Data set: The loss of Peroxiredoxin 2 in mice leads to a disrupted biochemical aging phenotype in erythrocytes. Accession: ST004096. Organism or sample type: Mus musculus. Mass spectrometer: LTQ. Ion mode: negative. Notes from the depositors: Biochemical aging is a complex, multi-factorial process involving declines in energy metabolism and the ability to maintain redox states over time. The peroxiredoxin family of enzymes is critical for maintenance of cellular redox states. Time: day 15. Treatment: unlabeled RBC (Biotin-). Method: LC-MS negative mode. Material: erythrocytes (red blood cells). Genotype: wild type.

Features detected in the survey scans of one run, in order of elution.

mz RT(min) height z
483.4 3.81 1.0e3 -
424.6 3.81 9.8e2 -
500.2 3.81 1.8e3 -
315.4 3.81 1.5e3 -
344.1 3.81 1.1e3 -
454.5 3.81 1.0e3 -
477.5 3.81 1.0e3 -
204.2 3.82 2.8e3 -
458.8 3.82 1.5e3 -
308.7 3.82 1.2e3 -
590.3 3.82 9.8e2 1
222.1 3.83 1.4e3 -
327.6 3.83 1.3e3 -
415.1 3.83 1.2e3 -
272.4 3.84 1.9e3 -
280.6 3.84 1.4e3 -
434.0 3.84 1.1e3 -
436.0 3.84 1.0e3 -
328.7 3.85 1.6e3 -
395.9 3.85 1.3e3 -
502.2 3.85 1.3e3 -
672.9 3.85 1.1e3 -
386.0 3.85 1.1e3 -
331.5 3.85 1.1e3 -
602.3 3.85 1.0e3 -
427.0 3.85 1.0e3 -
393.1 3.85 1.0e3 -
396.6 3.85 1.5e3 -
404.3 3.85 1.1e3 -
310.4 3.85 1.0e3 -
350.7 3.86 2.0e3 1
314.4 3.86 1.6e3 -
366.3 3.86 1.1e3 -
313.3 3.87 3.9e3 -
264.4 3.87 1.5e3 -
251.8 3.87 1.3e3 -
480.6 3.87 1.2e3 -
437.0 3.87 1.1e3 -
356.3 3.88 2.5e3 -
370.7 3.88 1.3e3 -
